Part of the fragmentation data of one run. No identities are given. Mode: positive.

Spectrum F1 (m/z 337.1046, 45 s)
84.9602(0.07)
89.0620(0.05)
114.0548(0.06)
116.0683(0.07)
138.0636(0.05)
156.9771(0.07)
160.0656(0.05)
243.0762(0.05)
247.0182(0.08)
272.0262(0.08)
289.0122(0.05)
299.1940(0.05)
303.8521(0.05)
313.0670(0.06)
317.0401(0.14)
324.9849(0.04)
328.1768(0.10)
337.1071(1.00)

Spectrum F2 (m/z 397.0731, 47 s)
95.9981(0.04)
102.9694(0.06)
138.0607(0.05)
150.0584(0.05)
152.9495(0.05)
180.0777(0.04)
199.0812(0.04)
218.0375(0.05)
222.9531(0.04)
235.0952(0.08)
235.1250(0.04)
244.0831(0.05)
263.0769(0.07)
266.9739(0.06)
269.0888(0.05)
271.0412(0.06)
301.9275(0.03)
312.8784(0.05)
334.0028(0.06)
343.1562(0.03)
344.9904(0.03)
353.0546(0.05)
353.0852(0.04)
358.9766(0.04)
370.9243(0.02)
377.0362(0.05)
379.0082(0.04)
397.0720(1.00)

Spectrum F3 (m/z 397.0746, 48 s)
120.0789(0.10)
127.0237(0.04)
138.0681(0.05)
151.0409(0.09)
161.9959(0.04)
166.0770(0.07)
166.0940(0.06)
179.0694(0.04)
194.9288(0.03)
265.0413(0.06)
295.2914(0.11)
305.9997(0.04)
306.3790(0.06)
311.1203(0.04)
331.0510(0.05)
338.1095(0.03)
349.0580(0.05)
377.0426(0.07)
389.1571(0.04)
393.1803(0.03)
394.9897(0.02)
395.0603(0.04)
397.0737(1.00)

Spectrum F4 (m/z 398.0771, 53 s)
141.0625(0.22)
149.0209(0.39)
150.0785(0.17)
165.0406(0.14)
169.1001(0.11)
172.8594(0.16)
177.0578(0.14)
245.0585(0.12)
253.0600(0.34)
271.0006(0.11)
271.0410(0.18)
275.9867(0.11)
278.0203(0.16)
293.0613(0.12)
296.9995(0.19)
300.0143(0.09)
304.9397(0.16)
304.9852(0.09)
305.0221(0.18)
336.2359(0.16)
336.8223(0.24)
337.0904(0.11)
352.9852(0.20)
353.0880(0.11)
353.9720(0.16)
355.0790(0.11)
356.8838(0.11)
372.9530(0.13)
377.0275(0.16)
398.0739(1.00)

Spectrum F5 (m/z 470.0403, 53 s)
168.9637(0.13)
182.9767(0.12)
188.9875(0.16)
190.9638(0.11)
197.9607(0.11)
198.9683(0.12)
200.9790(0.10)
202.9601(0.20)
210.9679(0.10)
216.9800(1.00)
226.9669(0.12)
229.0838(0.36)
230.9563(0.11)
232.9865(0.11)
234.9902(0.28)
240.9864(0.25)
250.9832(0.11)
252.9852(0.41)
258.9875(0.17)
276.9954(0.15)
284.9686(0.12)
292.9905(0.12)
294.9667(0.11)
318.9840(0.11)
320.9956(0.13)
343.0089(0.15)
361.0159(0.13)
368.9934(0.11)
383.0189(0.17)
384.9165(0.11)
403.0494(0.11)
427.1026(0.13)
429.0049(0.15)
431.0169(0.16)
447.0236(0.60)
462.9985(0.13)

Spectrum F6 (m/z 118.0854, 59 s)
82.0294(0.05)
94.9390(0.10)
118.0870(1.00)

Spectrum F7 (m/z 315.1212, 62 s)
97.9644(0.05)
127.0395(0.12)
134.9719(0.05)
137.0238(0.05)
142.9391(0.04)
149.0600(1.00)
150.0667(0.05)
153.0541(0.09)
155.0317(0.07)
167.0368(0.05)
169.0618(0.09)
185.1663(0.05)
212.0234(0.03)
214.1371(0.07)
215.0409(0.05)
223.8293(0.07)
224.9451(0.10)
229.0877(0.07)
230.0946(0.05)
232.0570(0.07)
251.9995(0.05)
255.1394(0.05)
261.8983(0.07)
264.9291(0.04)
288.9669(0.06)
295.2291(0.07)
313.1472(0.12)

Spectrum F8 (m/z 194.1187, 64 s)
117.0386(0.09)
132.0502(0.05)
135.0390(0.06)
136.0518(0.04)
152.0327(0.11)
152.9290(0.11)
153.0537(0.07)
157.1027(0.09)
166.1003(0.09)
167.0338(0.08)
170.0372(0.10)
171.0210(0.07)
171.0420(0.07)
176.0987(0.10)
182.0725(0.05)
184.0518(0.08)
194.1184(1.00)

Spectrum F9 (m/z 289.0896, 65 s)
86.0966(0.09)
124.9949(0.07)
152.0728(0.12)
163.0304(0.08)
173.1352(0.09)
201.0559(0.05)
202.1217(0.06)
225.9907(0.10)
229.0816(0.17)
243.0467(0.14)
248.9101(0.07)
250.9206(0.05)
282.9001(0.10)
285.0109(0.06)
287.1056(0.09)
289.0908(1.00)

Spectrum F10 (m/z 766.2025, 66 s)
127.0398(1.00)
128.0461(0.03)
129.0154(0.02)
129.0445(0.02)
145.0481(0.04)
159.0281(0.04)
169.0449(0.02)
177.0605(0.04)
189.0390(0.02)
197.0819(0.02)
202.0851(0.02)
209.0609(0.03)
227.0623(0.02)
249.0591(0.04)
261.0102(0.02)
311.0754(0.02)
339.0619(0.05)
353.0845(0.03)
357.0915(0.04)
375.0284(0.03)
375.0901(0.67)
375.2331(0.02)
376.0969(0.12)
377.0981(0.02)
387.0455(0.04)
392.1145(0.08)
393.1007(0.02)
397.0752(0.33)
402.9146(0.03)
411.1016(0.02)
451.1244(0.02)
473.0595(0.03)
489.0884(0.03)
581.9557(0.02)
740.9205(0.02)
743.0085(0.02)

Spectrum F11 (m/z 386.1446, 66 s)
85.0292(0.08)
87.0088(0.03)
89.1073(0.02)
99.0453(0.04)
121.0645(0.81)
122.0699(0.06)
123.0736(0.05)
127.0381(0.05)
135.0300(0.03)
138.0932(0.24)
139.0894(0.05)
145.0331(0.04)
145.0491(0.02)
146.0584(0.03)
163.0545(0.02)
163.0767(0.02)
168.0727(0.03)
183.0688(0.03)
187.0455(0.04)
199.0393(0.03)
213.0408(0.02)
214.9913(0.03)
229.0532(0.02)
231.0529(0.04)
308.0424(0.04)
325.1464(0.02)
339.0325(0.03)
342.1227(0.03)
342.1531(0.04)
346.9484(0.04)
351.1322(0.03)
367.0390(0.02)
381.0491(0.05)
384.0586(0.02)
384.1373(0.05)
386.1425(1.00)

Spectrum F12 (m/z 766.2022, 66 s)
85.0293(0.05)
127.0395(1.00)
128.0432(0.04)
145.0526(0.03)
147.0322(0.01)
151.0411(0.02)
159.0290(0.05)
169.0499(0.02)
189.0302(0.02)
213.0417(0.02)
231.0572(0.07)
235.0631(0.04)
249.0618(0.04)
261.0342(0.02)
271.0511(0.02)
279.0388(0.02)
316.9735(0.02)
321.0641(0.02)
339.0683(0.06)
360.1401(0.02)
375.0924(0.85)
376.0959(0.16)
377.0977(0.07)
385.1369(0.01)
387.1528(0.02)
392.0861(0.03)
392.1088(0.02)
393.1251(0.06)
397.0749(0.22)
398.0484(0.02)
449.0745(0.02)
501.1645(0.01)
513.1627(0.02)
557.0297(0.02)
571.0443(0.02)
601.1121(0.02)

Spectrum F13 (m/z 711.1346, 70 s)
105.0337(0.09)
106.0410(0.05)
127.0159(0.05)
127.0313(0.06)
128.0422(0.09)
149.0244(0.12)
179.0952(0.06)
199.0965(0.06)
215.0583(0.05)
232.0637(0.04)
257.0357(0.04)
263.1075(0.04)
271.0488(0.05)
311.0836(0.06)
315.0125(0.06)
330.0503(0.07)
337.0542(0.17)
337.1010(0.07)
338.0490(0.04)
345.0803(0.06)
354.0418(0.04)
358.1174(0.04)
375.0903(0.07)
376.1071(0.06)
383.0298(0.05)
395.0829(0.13)
397.0723(1.00)
398.0771(0.19)
398.1940(0.04)
399.0743(0.16)
399.4064(0.06)
400.1097(0.07)
402.0807(0.05)
473.0912(0.04)
566.5983(0.05)
605.1347(0.04)

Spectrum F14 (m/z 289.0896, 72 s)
86.0959(0.18)
98.0574(0.12)
101.0218(0.09)
112.9927(0.15)
161.0040(0.10)
175.0424(0.08)
191.0356(0.10)
193.0065(0.13)
199.9989(0.08)
209.0397(0.27)
213.0558(0.08)
214.0690(0.09)
220.9413(0.14)
229.0875(0.27)
230.1310(0.11)
243.0507(0.07)
243.0841(0.07)
245.0442(0.07)
248.9958(0.06)
269.0885(0.05)
269.9746(0.09)
285.0216(0.06)
285.0442(0.10)
287.1642(0.10)
289.0918(1.00)

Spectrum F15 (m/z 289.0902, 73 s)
98.0587(0.05)
114.9851(0.11)
126.0516(0.10)
142.9791(0.07)
145.0977(0.09)
158.9912(0.05)
170.0462(0.05)
171.0804(0.07)
191.0300(0.18)
208.8881(0.07)
211.9737(0.04)
215.1106(0.09)
217.9681(0.04)
229.0838(0.29)
230.0901(0.07)
241.1577(0.05)
243.0453(0.07)
245.1194(0.13)
248.8952(0.04)
249.0045(0.04)
251.0649(0.20)
265.9065(0.04)
266.0725(0.06)
267.1866(0.07)
269.0810(0.12)
272.1556(0.06)
276.0864(0.11)
280.8899(0.09)
285.0190(0.14)
287.1959(0.08)
289.0912(1.00)

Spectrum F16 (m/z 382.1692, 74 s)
79.0559(0.04)
90.0560(0.04)
91.0416(0.05)
109.0292(0.04)
116.0314(0.05)
119.0438(0.04)
124.0750(0.04)
127.0399(0.04)
131.0525(0.04)
135.1042(0.05)
145.0505(0.04)
147.0435(0.04)
152.0416(0.04)
162.0762(0.04)
163.0539(0.06)
171.1181(0.05)
183.0972(0.04)
184.0677(0.04)
184.0958(0.05)
186.9664(0.04)
202.1045(0.10)
220.1191(1.00)
243.9657(0.04)
252.0813(0.06)
256.0598(0.06)
262.0820(0.05)
264.9876(0.05)
266.9792(0.08)
305.9833(0.04)
306.9821(0.05)
312.0845(0.04)
313.1440(0.05)
339.0747(0.04)
346.2685(0.04)
362.1606(0.04)
380.0674(0.04)

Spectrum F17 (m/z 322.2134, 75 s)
86.0990(0.10)
88.0370(0.05)
112.1151(0.06)
116.0712(0.09)
127.0406(0.07)
143.0416(0.06)
145.0277(0.06)
149.0195(0.09)
151.9832(0.08)
177.0540(0.49)
178.0558(0.07)
181.0836(0.08)
185.0756(0.06)
200.9812(0.07)
204.0143(0.06)
217.9967(0.06)
220.1795(0.06)
224.0956(0.05)
231.0455(0.06)
234.1055(0.18)
235.0147(0.06)
251.1401(0.12)
275.0223(0.06)
280.9693(0.09)
281.0717(0.22)
290.0287(0.06)
299.0893(0.07)
303.1118(0.09)
304.1183(0.11)
305.0280(0.06)
305.1911(0.13)
322.2109(1.00)

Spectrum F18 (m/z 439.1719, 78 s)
100.0873(0.21)
127.0451(0.14)
139.0403(0.24)
143.0282(0.15)
146.0576(0.12)
147.0446(0.15)
148.0435(0.12)
149.0614(0.14)
160.0765(1.00)
161.0601(0.17)
161.0805(0.40)
164.0760(0.17)
177.0042(0.17)
177.0577(0.31)
181.0807(0.12)
185.0135(0.13)
201.0328(0.14)
202.9349(0.16)
206.1031(0.15)
207.0395(0.13)
209.0394(0.14)
210.0940(0.12)
211.0817(0.21)
219.0237(0.14)
221.0256(0.21)
241.0571(0.16)
263.0477(0.11)
281.0328(0.12)
290.9106(0.11)
317.2108(0.20)
322.0378(0.14)
391.0552(0.40)
408.1217(0.37)
408.9412(0.14)
408.9840(0.16)
437.1543(0.22)

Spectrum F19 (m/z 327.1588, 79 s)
83.0228(0.06)
89.0570(0.06)
97.0264(0.09)
115.0590(0.06)
127.0403(0.23)
128.0416(0.07)
137.0564(0.07)
145.0492(0.50)
147.0504(0.08)
163.1338(0.11)
165.0537(0.08)
177.0562(0.06)
203.0402(0.14)
203.0775(0.07)
211.0764(0.06)
213.0372(0.06)
231.0490(0.39)
233.0820(0.06)
239.0669(0.28)
241.0473(0.16)
243.0998(0.06)
248.8920(0.06)
249.0604(0.46)
253.1265(0.06)
257.0841(0.08)
259.0977(0.17)
260.1035(0.07)
269.1153(0.06)
271.0929(0.17)
274.0405(0.07)
285.1163(0.24)
287.1046(0.06)
298.1170(0.11)
303.2946(0.06)
308.1083(0.06)
327.1617(1.00)

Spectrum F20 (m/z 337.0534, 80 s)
81.0720(0.03)
84.0822(0.03)
85.0291(0.04)
105.0167(0.10)
105.0333(0.03)
110.0615(0.03)
127.0419(0.12)
152.9952(0.03)
157.0820(0.03)
157.1133(0.04)
160.0781(0.05)
163.1541(0.05)
175.0257(0.03)
190.9982(0.03)
191.1055(0.03)
193.0508(0.05)
195.0417(0.05)
199.0197(0.03)
217.0450(0.03)
221.0939(0.04)
238.9556(0.05)
243.0676(0.04)
247.0999(0.03)
249.0600(0.07)
282.2506(0.05)
285.0171(0.03)
285.8557(0.03)
308.1414(0.03)
317.9999(0.06)
319.0527(0.03)
328.1825(0.04)
328.2949(0.04)
329.0447(0.04)
335.0642(0.03)
335.1685(0.04)
337.0547(1.00)

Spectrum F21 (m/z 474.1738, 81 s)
86.9995(0.07)
95.0528(0.07)
105.0331(0.05)
132.0447(0.09)
161.0633(0.04)
175.0401(0.06)
185.0959(0.05)
193.0871(0.06)
210.0838(0.06)
214.0153(0.06)
228.0489(0.06)
229.0869(0.21)
230.0867(0.04)
246.0131(0.09)
249.1040(0.06)
259.1155(0.11)
265.1555(0.05)
277.0357(0.05)
284.1122(0.34)
285.1163(0.06)
295.9811(0.09)
299.0938(0.05)
302.1230(0.22)
303.1242(0.04)
315.1737(0.05)
318.6726(0.06)
327.1184(0.25)
345.1305(1.00)
346.1340(0.19)
347.1356(0.04)
358.9641(0.06)
387.0478(0.04)
409.1213(0.06)
462.1456(0.06)
463.0864(0.07)
474.1705(0.78)

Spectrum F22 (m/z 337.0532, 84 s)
105.0337(0.04)
106.0390(0.01)
124.0516(0.02)
127.0441(0.02)
138.0576(0.02)
144.9753(0.01)
147.0420(0.01)
149.0064(0.01)
152.0625(0.02)
161.1276(0.03)
166.0462(0.01)
177.0473(0.01)
185.0361(0.02)
186.7833(0.02)
215.0175(0.01)
216.0371(0.02)
237.0140(0.02)
249.1146(0.01)
273.0648(0.02)
276.9979(0.01)
277.9836(0.01)
291.0272(0.01)
292.0431(0.01)
297.0743(0.02)
317.0896(0.01)
319.0169(0.01)
319.0418(0.02)
328.7209(0.01)
335.0304(0.01)
335.0759(0.02)
335.1473(0.02)
337.0540(1.00)

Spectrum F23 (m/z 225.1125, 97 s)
105.0349(0.52)
113.9621(0.06)
119.0488(0.08)
123.0805(0.10)
125.9900(0.07)
126.0122(0.07)
131.9539(0.14)
137.0622(0.09)
148.0462(0.06)
154.0650(0.16)
155.0689(0.11)
160.9778(0.16)
164.0146(0.09)
164.0878(0.22)
165.0834(0.12)
166.0606(0.10)
174.9708(0.08)
176.0793(0.20)
177.9801(0.10)
180.0739(0.10)
181.0491(0.28)
181.0845(1.00)
182.0886(0.26)
183.0657(0.09)
190.9651(0.08)
194.0933(0.11)
195.1038(0.79)
196.1120(0.14)
202.0309(0.10)
203.9286(0.11)
209.0789(0.09)
216.7839(0.15)

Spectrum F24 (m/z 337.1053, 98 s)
93.0710(0.08)
143.0006(0.04)
147.0545(0.03)
157.1041(0.04)
177.1230(0.05)
203.0397(0.05)
207.0649(0.14)
208.0513(0.04)
222.0821(0.05)
228.1386(0.05)
231.0861(0.03)
235.0842(0.05)
236.0859(0.07)
240.8542(0.05)
246.0759(0.04)
273.0689(0.06)
289.1269(0.03)
301.7639(0.04)
335.0719(0.04)
335.1707(0.04)
337.1030(1.00)

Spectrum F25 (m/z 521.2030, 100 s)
139.0750(0.16)
145.0268(0.24)
177.0554(1.00)
178.0585(0.15)
183.0852(0.20)
183.1109(0.14)
187.1140(0.16)
197.0804(0.15)
214.0599(0.14)
231.0934(0.14)
239.0651(0.14)
251.1045(0.20)
259.1008(0.23)
271.8129(0.15)
275.1071(0.16)
297.1087(0.14)
303.1290(0.17)
305.1588(0.26)
306.1593(0.14)
309.1457(0.20)
353.0048(0.15)
385.1294(0.17)
395.1494(0.14)
403.1802(0.15)
416.1348(0.15)
431.1756(0.16)
457.1891(0.18)
461.1846(0.73)
462.1882(0.52)
469.6781(0.14)
470.1265(0.14)
485.1812(0.41)
486.1765(0.19)
503.1884(0.25)
517.5103(0.19)
519.2297(0.23)

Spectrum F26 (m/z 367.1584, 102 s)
83.0508(0.15)
85.0291(0.13)
99.0420(0.32)
109.0282(0.24)
119.0671(0.16)
127.0413(0.24)
128.0402(0.12)
144.9691(0.12)
145.0516(0.47)
150.1038(0.17)
169.1201(0.17)
171.1535(0.16)
177.0580(0.34)
187.0597(0.12)
203.1747(0.11)
207.0463(0.18)
227.0912(0.12)
228.0985(0.17)
229.0225(0.13)
243.8888(0.10)
245.1019(1.00)
246.1066(0.21)
246.8638(0.15)
256.0333(0.12)
263.0809(0.14)
263.1111(0.32)
269.0228(0.12)
274.0455(0.15)
278.0724(0.12)
280.0282(0.19)
283.0363(0.18)
325.0051(0.12)
325.0587(0.93)
349.0743(0.12)
365.1042(0.24)
365.1377(0.39)

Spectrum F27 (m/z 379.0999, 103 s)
105.0199(0.08)
125.0580(0.13)
130.0517(0.19)
137.0633(0.17)
145.0179(0.10)
147.0411(0.08)
153.0653(0.16)
160.0276(0.09)
165.0860(0.11)
167.0740(0.10)
177.0581(0.18)
185.0271(0.13)
189.1647(0.11)
193.0863(0.13)
197.1201(0.14)
203.0525(0.11)
207.0735(0.09)
231.1166(0.12)
239.0120(0.08)
257.0552(0.12)
260.0507(0.13)
262.1302(0.10)
287.0620(0.12)
293.0739(0.11)
313.1442(0.22)
328.0420(0.08)
330.1197(0.13)
331.2217(0.19)
332.1219(0.08)
360.1791(0.09)
363.2488(0.10)
377.0286(0.09)
377.1010(0.15)
377.1334(0.09)
377.3099(0.11)
379.1042(1.00)

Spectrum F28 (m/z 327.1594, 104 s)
163.0412(0.15)
178.0540(0.07)
183.0823(0.08)
187.0432(0.14)
191.2144(0.08)
199.1130(0.10)
203.0582(0.08)
209.1033(0.08)
212.0475(0.06)
217.0535(0.09)
224.0778(0.08)
226.8937(0.07)
227.0658(0.06)
227.0825(0.06)
229.0566(0.07)
231.0612(0.10)
231.1045(0.09)
235.0411(0.08)
239.0748(0.33)
240.0754(0.20)
241.0459(0.15)
241.1504(0.09)
243.0628(0.14)
248.0959(0.15)
259.1001(0.08)
265.0052(0.08)
269.1274(0.09)
271.0945(0.24)
272.0588(0.10)
272.0903(0.06)
274.0772(0.10)
285.1085(0.21)
289.0865(0.07)
297.1205(0.16)
312.1194(0.06)
327.1628(1.00)

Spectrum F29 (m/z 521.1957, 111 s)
116.0696(0.06)
131.0503(0.52)
132.0545(0.21)
145.0313(0.10)
145.0995(0.06)
147.0451(0.08)
147.0826(0.06)
161.0595(0.50)
162.0735(0.06)
163.0759(0.46)
164.0761(0.05)
175.0428(0.12)
203.0762(0.06)
207.0648(1.00)
213.0160(0.06)
224.1113(0.06)
237.1087(0.07)
255.1185(0.06)
259.1020(0.14)
263.1009(0.06)
273.1011(0.06)
279.0967(0.09)
308.0198(0.06)
323.1126(0.07)
359.1478(0.08)
369.1151(0.16)
373.1254(0.06)
438.1538(0.05)
439.1644(0.06)
443.1568(0.06)
458.9766(0.05)
471.1239(0.06)
481.1764(0.06)
498.3237(0.05)
507.5068(0.06)
519.0895(0.13)

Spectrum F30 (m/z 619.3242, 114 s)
121.0715(0.03)
137.0601(0.05)
138.0930(0.04)
145.0568(0.05)
148.0677(0.03)
149.0989(0.03)
155.1168(0.08)
159.0846(0.04)
166.0859(0.03)
167.0181(0.02)
167.0695(0.03)
183.1134(0.04)
211.1125(0.03)
214.1274(0.03)
235.1512(0.03)
238.1669(0.03)
240.1061(0.04)
259.1014(0.02)
265.1745(0.03)
269.1510(0.03)
279.1346(0.03)
290.9294(0.03)
291.1176(0.02)
301.1396(0.04)
319.1907(0.03)
325.1685(0.03)
411.2133(0.03)
416.0161(0.02)
436.2419(0.02)
463.1112(0.03)
481.2839(0.03)
539.9983(0.05)
584.2841(0.05)
601.3176(0.29)
602.3143(0.06)
619.3217(1.00)

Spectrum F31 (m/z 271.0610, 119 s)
100.9981(0.04)
118.0657(0.04)
120.0811(1.00)
121.0625(0.03)
121.0840(0.16)
131.0509(0.05)
146.0593(0.15)
147.0635(0.06)
163.1024(0.04)
166.0908(0.13)
176.0695(0.03)
178.0539(0.03)
188.0710(0.27)
191.0353(0.07)
196.0691(0.04)
202.0622(0.04)
202.0816(0.05)
203.0578(0.04)
206.0812(0.46)
207.0847(0.15)
209.0494(0.04)
220.0654(0.05)
222.0414(0.10)
224.0706(0.03)
230.0767(0.03)
234.0797(0.08)
238.0693(0.11)
240.0525(0.19)
246.0443(0.12)
249.0683(0.08)
252.0858(0.17)
253.0890(0.28)
254.0998(0.04)
256.1346(0.06)
264.0552(0.06)
271.0611(0.45)

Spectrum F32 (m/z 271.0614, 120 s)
87.1163(0.07)
105.0506(0.09)
118.0661(0.13)
120.0805(1.00)
124.0059(0.07)
131.0479(0.07)
146.0609(0.09)
157.0524(0.08)
162.0916(0.17)
166.0880(0.13)
172.0739(0.08)
188.0695(0.20)
189.0770(0.11)
193.0537(0.07)
195.0196(0.09)
206.0384(0.12)
206.0804(0.82)
207.0814(0.14)
209.0448(0.07)
215.0736(0.09)
220.0607(0.10)
222.0446(0.13)
225.0559(0.07)
226.0832(0.10)
230.0726(0.10)
234.0777(0.09)
235.0752(0.10)
237.0652(0.14)
238.0711(0.11)
240.0520(0.08)
249.0646(0.07)
252.0880(0.51)
253.0907(0.29)
256.1381(0.15)
264.0495(0.07)
271.0587(0.25)

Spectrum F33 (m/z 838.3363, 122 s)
110.0652(0.06)
127.0477(0.04)
136.0742(0.06)
171.9001(0.05)
177.0530(0.05)
195.1044(0.08)
197.1060(0.06)
212.1192(0.04)
217.0917(0.04)
225.0995(0.17)
275.1075(0.05)
304.1303(0.07)
337.1061(0.04)
343.1116(0.04)
343.1472(0.04)
372.1657(0.09)
379.1591(0.06)
388.8042(0.04)
389.1733(0.06)
391.0971(0.04)
406.9684(0.04)
421.1160(0.04)
435.0925(0.08)
503.2126(0.07)
508.2374(0.05)
519.2170(0.06)
657.2691(0.05)
660.1862(0.05)
663.2752(0.06)
673.2495(0.06)
674.2578(0.05)
709.3002(0.05)
793.3572(0.05)
810.3416(0.10)
820.3166(0.07)
838.3371(1.00)

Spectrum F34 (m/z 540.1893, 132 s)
121.0661(0.13)
122.0280(0.05)
122.0658(0.04)
125.0633(0.07)
129.0701(0.05)
133.0648(0.05)
137.0575(0.11)
138.0676(0.06)
145.0543(0.05)
149.0619(0.20)
163.0679(0.08)
167.0763(0.08)
176.0776(0.05)
177.0547(0.22)
178.0607(0.07)
180.0809(0.10)
181.0841(0.13)
189.0934(0.06)
190.0919(0.04)
191.0766(0.06)
203.1099(0.05)
209.0808(1.00)
210.0851(0.14)
219.1027(0.28)
226.0757(0.04)
233.0981(0.04)
235.1012(0.08)
237.1058(0.06)
303.0914(0.06)
312.0889(0.06)
327.1577(0.06)
329.1475(0.05)
335.2125(0.06)
363.1750(0.05)
453.1393(0.14)
519.2035(0.04)

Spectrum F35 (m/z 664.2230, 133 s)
85.0289(0.10)
128.1035(0.04)
137.0592(0.10)
151.0412(0.05)
161.0612(0.03)
163.1509(0.03)
201.0556(0.15)
213.0369(0.04)
234.0707(0.04)
249.0901(0.06)
262.0597(0.06)
277.0822(0.07)
290.0617(0.04)
305.0819(0.23)
306.0887(0.07)
309.1038(0.06)
325.1072(0.15)
326.1098(0.05)
337.1079(1.00)
338.1097(0.27)
339.1099(0.03)
355.1182(0.64)
356.1205(0.17)
472.1567(0.07)
502.1713(0.09)
517.1868(0.04)
593.2521(0.03)
621.1980(0.03)
622.0404(0.04)
628.2511(0.03)
634.1418(0.03)
645.2679(0.03)
661.1913(0.03)
661.3787(0.04)
662.3644(0.05)
664.2184(0.08)

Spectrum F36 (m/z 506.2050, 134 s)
121.0189(0.14)
121.0649(0.28)
127.0345(0.14)
138.0922(0.17)
175.0202(0.15)
175.0385(0.53)
177.0561(0.32)
177.0975(0.21)
179.0640(0.22)
182.2284(0.18)
207.0648(1.00)
208.0708(0.24)
229.0862(0.35)
231.0542(0.13)
246.0915(0.14)
251.0634(0.21)
259.0965(0.32)
281.0824(0.21)
293.0887(0.15)
299.0885(0.30)
307.1024(0.22)
317.0629(0.14)
326.1402(0.20)
347.0791(0.25)
355.1263(0.19)
365.0813(0.14)
369.1216(0.45)
370.1200(0.33)
370.1449(0.19)
397.1464(0.16)
405.0317(0.16)
441.1691(0.17)
471.2014(0.19)
489.2172(0.20)
491.6798(0.17)
506.1974(0.60)

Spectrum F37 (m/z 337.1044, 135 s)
137.0613(0.07)
145.0275(0.07)
177.0518(0.15)
178.0555(0.07)
221.0805(0.04)
245.0349(0.04)
295.0531(0.05)
299.0411(0.05)
299.0969(0.05)
310.0742(0.06)
319.1220(0.07)
320.9151(0.02)
335.0370(0.03)
337.1054(1.00)

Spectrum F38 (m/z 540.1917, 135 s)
107.0495(0.02)
119.0495(0.03)
121.0638(0.03)
126.0684(0.02)
149.0576(0.16)
151.0795(0.02)
166.0640(0.02)
167.0720(0.02)
170.9009(0.02)
177.0548(0.12)
180.0763(0.02)
181.0854(0.07)
182.1037(0.02)
189.0944(0.03)
193.0846(0.02)
207.0649(0.05)
209.0358(0.02)
209.0809(1.00)
210.0861(0.07)
211.0906(0.04)
219.0997(0.11)
223.0460(0.07)
227.1638(0.02)
229.0829(0.06)
237.1081(0.03)
255.0848(0.03)
281.0734(0.03)
281.0932(0.02)
285.1263(0.02)
312.0466(0.02)
312.0984(0.03)
323.0982(0.02)
357.1438(0.03)
374.2407(0.02)
401.0977(0.02)
540.1906(0.03)

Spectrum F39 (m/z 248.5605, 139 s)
105.0094(0.07)
108.0193(0.10)
124.9877(0.16)
125.9961(0.07)
143.0026(0.07)
151.0394(1.00)
159.0327(0.05)
161.0092(0.07)
166.9993(0.04)
177.0045(0.06)
178.9979(0.08)
179.0246(0.17)
185.0000(0.07)
185.0122(0.08)
189.0054(0.06)
189.0560(0.06)
201.0073(0.07)
203.0287(0.29)
205.2559(0.05)
221.0414(0.08)
228.0443(0.12)
237.0585(0.29)
237.1149(0.11)
239.0384(0.11)
240.8887(0.06)
242.8151(0.11)
244.0514(0.05)
245.0345(0.07)
246.0596(0.56)

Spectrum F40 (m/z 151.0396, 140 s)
88.0129(0.03)
133.0057(0.06)
134.0576(0.06)
147.0353(0.08)
151.0418(1.00)

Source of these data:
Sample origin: Citrus sinensis
MS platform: maXis 4G
Preparation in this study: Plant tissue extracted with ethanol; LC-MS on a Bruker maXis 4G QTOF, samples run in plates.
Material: Budwood
Strain: Valencia
Genotype: rootstock: Swingle
Hlb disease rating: 2
Health: Unclassified
Data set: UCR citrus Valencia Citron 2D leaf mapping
